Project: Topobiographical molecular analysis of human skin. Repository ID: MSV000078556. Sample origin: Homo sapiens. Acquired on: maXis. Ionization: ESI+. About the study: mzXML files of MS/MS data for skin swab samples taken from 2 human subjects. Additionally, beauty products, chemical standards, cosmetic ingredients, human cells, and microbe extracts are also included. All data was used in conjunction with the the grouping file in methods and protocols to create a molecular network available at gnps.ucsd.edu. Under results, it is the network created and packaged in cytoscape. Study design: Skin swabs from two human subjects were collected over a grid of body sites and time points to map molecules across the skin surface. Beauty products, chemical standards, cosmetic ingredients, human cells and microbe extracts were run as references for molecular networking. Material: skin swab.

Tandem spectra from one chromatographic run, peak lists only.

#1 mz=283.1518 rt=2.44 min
121.095 4
221.122 5
237.050 5
250.125 4
265.138 18
266.137 6
267.116 6
281.100 6
281.136 20
283.149 100

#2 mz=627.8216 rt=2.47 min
110.074 9
281.138 14
283.151 42
284.154 9
311.140 11
365.133 15
366.138 15
367.203 9
369.180 12
627.823 100

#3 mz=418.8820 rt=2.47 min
124.037 38
137.024 38
221.074 34
250.072 40
268.081 34
401.216 36
404.098 42
412.879 42
413.220 39
417.186 100

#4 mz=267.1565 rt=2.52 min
97.103 9
115.040 7
149.095 13
157.091 7
184.059 7
195.115 7
207.111 7
249.143 22
265.145 11
267.154 100

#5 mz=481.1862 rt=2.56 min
122.034 35
137.057 94
195.086 16
235.079 20
265.092 16
297.110 18
315.120 100
316.124 31
451.172 24
463.170 18

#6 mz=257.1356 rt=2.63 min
111.081 10
141.089 15
163.072 15
167.105 11
177.124 8
208.986 7
237.148 7
239.163 7
255.122 12
257.134 100

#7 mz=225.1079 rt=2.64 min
99.044 22
127.072 11
135.120 10
147.111 12
209.082 15
209.154 33
216.101 13
223.093 23
223.132 10
225.109 100

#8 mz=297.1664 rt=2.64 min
105.033 30
177.090 100
211.073 10
231.146 8
239.232 11
257.253 12
279.124 9
281.142 8
295.145 15
297.165 51

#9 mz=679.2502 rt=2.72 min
105.032 8
151.036 6
337.103 39
338.108 13
365.135 100
365.659 6
366.135 29
367.142 7
367.155 19
589.222 8

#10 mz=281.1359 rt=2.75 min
123.039 7
139.033 13
165.087 27
207.070 8
207.103 8
219.147 7
225.106 9
265.137 10
279.121 9
281.134 100

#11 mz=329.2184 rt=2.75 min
105.031 4
119.047 4
149.058 23
251.103 4
293.112 6
299.038 4
311.124 8
327.079 6
327.207 12
329.217 100

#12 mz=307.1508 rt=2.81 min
98.976 8
126.070 7
133.032 7
181.047 17
182.056 11
201.111 14
251.120 9
283.073 9
305.132 10
307.150 100

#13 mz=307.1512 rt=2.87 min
106.045 7
169.104 7
178.046 8
181.048 12
182.050 9
201.111 10
271.016 7
289.136 13
305.099 7
307.149 100

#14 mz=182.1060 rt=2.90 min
107.069 11
113.025 2
129.020 2
131.038 3
149.047 2
154.075 9
163.026 3
163.132 100
164.136 9
182.105 76

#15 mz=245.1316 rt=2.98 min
141.093 12
147.115 15
162.129 11
190.090 11
198.185 100
199.184 20
201.079 11
202.060 12
207.137 17
227.122 13

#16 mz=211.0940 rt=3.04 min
105.033 15
121.063 11
135.081 10
135.126 10
149.059 25
151.111 9
167.071 11
177.053 19
209.079 15
211.092 100

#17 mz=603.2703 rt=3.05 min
209.047 23
227.058 33
228.060 6
245.068 38
246.073 4
263.079 18
415.163 100
416.167 18
417.164 6
433.175 5

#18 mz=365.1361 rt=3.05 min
137.059 3
163.070 2
179.066 2
201.126 2
231.103 2
243.099 3
271.103 3
273.095 2
363.176 4
365.135 100

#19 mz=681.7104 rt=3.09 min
243.097 8
307.146 17
337.103 44
338.105 23
339.171 8
365.133 100
365.199 14
366.136 22
382.193 8
681.707 16

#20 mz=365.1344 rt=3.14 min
110.042 3
123.044 3
135.044 4
233.078 3
243.097 4
248.138 6
249.139 2
355.687 3
363.139 3
365.134 100

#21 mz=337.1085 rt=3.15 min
121.060 18
181.123 20
191.114 18
209.122 19
265.113 19
283.157 30
287.166 18
301.165 47
307.161 18
335.181 100

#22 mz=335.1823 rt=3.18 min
105.033 24
106.037 12
149.059 23
150.061 30
190.082 10
213.078 11
227.132 10
320.146 10
333.161 10
335.181 100

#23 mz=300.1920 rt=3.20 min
105.033 31
106.035 12
177.090 100
183.099 14
245.150 10
257.245 18
258.252 10
282.148 10
282.180 13
300.191 27

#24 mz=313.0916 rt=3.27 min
105.033 29
107.049 11
123.081 11
149.059 100
151.037 21
177.090 22
267.163 10
279.137 13
293.171 11
311.176 17

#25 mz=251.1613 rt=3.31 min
93.069 3
123.113 4
125.101 3
135.079 5
155.126 3
175.108 4
211.098 3
235.171 5
249.146 11
251.161 100

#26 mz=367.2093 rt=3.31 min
195.098 4
213.113 4
251.124 12
252.129 4
293.133 6
309.166 19
349.202 4
365.135 100
365.190 21
367.207 50

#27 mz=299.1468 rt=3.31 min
105.032 34
163.078 15
177.090 100
205.124 14
257.250 23
263.122 13
265.142 21
271.049 11
279.189 12
299.148 40

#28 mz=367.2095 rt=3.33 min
223.130 6
235.129 4
251.124 14
291.152 6
293.134 5
309.170 10
349.198 5
365.134 100
365.189 10
367.207 59

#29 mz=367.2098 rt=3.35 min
223.125 4
233.145 3
251.123 15
267.153 4
309.167 5
349.195 3
350.204 3
365.135 100
365.196 18
367.208 40

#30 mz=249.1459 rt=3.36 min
105.070 6
117.063 7
129.025 7
131.086 6
147.076 7
185.037 7
209.067 7
210.157 7
238.129 8
249.144 100

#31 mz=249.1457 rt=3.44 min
97.031 8
99.074 7
109.099 6
117.064 6
143.068 6
146.066 6
218.049 8
232.081 7
233.036 6
249.145 100

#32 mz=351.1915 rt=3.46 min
154.118 19
171.064 29
181.132 37
194.125 16
225.110 26
251.167 16
308.058 18
333.205 19
349.160 21
349.196 100

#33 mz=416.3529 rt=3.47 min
98.096 13
157.069 8
209.090 8
209.114 11
233.048 8
265.083 8
266.149 8
361.235 9
402.207 8
416.350 100

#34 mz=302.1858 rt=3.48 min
143.104 13
177.091 14
178.091 14
219.051 12
244.130 12
249.181 13
258.195 100
259.197 21
265.139 14
302.182 21

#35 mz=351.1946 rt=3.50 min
107.082 16
154.122 21
175.068 16
181.135 21
202.173 16
225.109 18
241.155 16
289.053 16
349.162 51
349.198 100

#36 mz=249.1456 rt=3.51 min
115.051 7
155.107 6
161.093 6
177.055 7
205.163 6
208.170 6
221.098 6
229.073 13
247.133 8
249.144 100

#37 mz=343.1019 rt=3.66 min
105.032 55
106.036 8
123.042 7
163.074 100
164.076 10
179.106 7
181.049 19
267.158 7
311.220 10
325.089 8

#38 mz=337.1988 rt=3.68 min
150.062 12
161.131 13
171.134 12
235.129 12
241.148 12
271.281 12
289.100 12
303.310 15
335.181 58
337.197 100

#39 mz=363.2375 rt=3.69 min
105.033 47
123.044 34
155.104 53
163.074 100
164.078 59
195.094 70
221.103 31
277.165 26
345.221 59
347.179 28

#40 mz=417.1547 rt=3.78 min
103.053 14
167.067 26
181.047 54
191.069 100
192.071 15
213.117 16
263.093 22
263.125 15
385.129 19
401.216 17

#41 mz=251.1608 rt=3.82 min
95.088 9
121.097 10
139.051 8
180.078 9
181.118 8
231.167 8
240.093 9
249.111 9
249.143 12
251.161 100

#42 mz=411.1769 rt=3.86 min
105.034 10
177.088 7
217.082 100
218.087 28
351.133 8
377.225 10
409.180 10
409.188 8
409.215 15
409.255 9

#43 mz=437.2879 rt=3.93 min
174.078 8
223.134 12
283.124 8
333.204 8
399.202 9
399.252 11
419.261 9
435.238 38
435.268 33
437.287 100

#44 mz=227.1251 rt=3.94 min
105.032 4
109.100 6
121.099 5
149.057 10
151.110 8
195.101 5
207.136 6
209.154 6
225.091 5
227.124 100

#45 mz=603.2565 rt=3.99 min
163.072 5
261.107 23
262.109 4
365.134 100
366.138 31
384.154 5
390.926 4
434.255 4
447.170 6
558.736 4

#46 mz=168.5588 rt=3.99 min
99.043 50
101.023 56
105.033 100
107.085 53
111.043 49
111.078 30
112.990 23
125.096 44
135.083 32
166.056 25

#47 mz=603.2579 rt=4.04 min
168.095 4
201.142 5
261.109 29
353.206 4
365.135 100
366.136 17
367.137 9
545.265 4
599.546 4
601.222 4

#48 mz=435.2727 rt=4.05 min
163.074 16
213.112 24
227.126 27
231.117 21
366.134 9
401.217 30
420.238 12
433.218 11
433.252 24
435.270 100

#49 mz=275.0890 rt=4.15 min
107.096 6
108.055 5
143.059 5
157.096 6
189.135 5
202.082 5
203.175 6
238.141 7
273.166 10
275.087 100

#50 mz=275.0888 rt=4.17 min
109.102 6
120.087 6
129.052 6
155.118 7
169.042 7
178.096 7
192.088 8
259.154 9
273.166 10
275.088 100

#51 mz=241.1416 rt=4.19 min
105.032 60
106.035 15
123.043 15
163.074 100
164.077 29
191.043 10
212.090 10
218.108 10
222.150 14
223.131 13

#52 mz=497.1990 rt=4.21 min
109.064 14
259.092 100
260.095 15
261.109 88
262.112 11
437.175 12
445.257 14
495.249 15
495.289 14
497.195 71

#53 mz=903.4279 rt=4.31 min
107.046 16
171.116 17
209.044 15
227.062 24
245.069 40
263.076 31
283.083 24
284.091 17
301.096 27
471.191 100

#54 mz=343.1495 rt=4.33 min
105.033 41
106.036 19
151.041 6
163.074 100
164.077 32
209.109 7
231.082 9
308.194 6
327.077 7
341.266 6

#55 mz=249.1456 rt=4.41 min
88.020 10
105.030 9
141.090 9
143.108 9
154.066 10
215.028 9
230.116 9
233.042 10
247.131 71
249.145 100

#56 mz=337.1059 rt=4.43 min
169.089 4
177.097 7
184.073 5
189.091 5
201.092 4
205.127 4
209.104 5
319.175 4
335.188 7
337.104 100

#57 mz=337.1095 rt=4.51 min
95.049 23
171.098 25
203.104 28
205.121 50
225.116 24
317.178 40
319.286 26
327.114 27
335.181 100
335.223 59

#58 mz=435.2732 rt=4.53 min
228.145 9
229.144 10
246.135 11
251.101 8
295.186 9
297.177 12
399.237 15
433.218 18
433.255 26
435.268 100

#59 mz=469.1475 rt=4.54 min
163.116 2
227.122 2
245.141 3
261.108 5
435.269 3
450.266 2
454.321 2
466.246 2
467.255 3
469.144 100

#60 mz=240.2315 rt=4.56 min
105.030 6
105.067 3
111.081 3
163.074 23
163.110 3
164.075 7
167.104 3
179.071 3
216.078 3
240.231 100
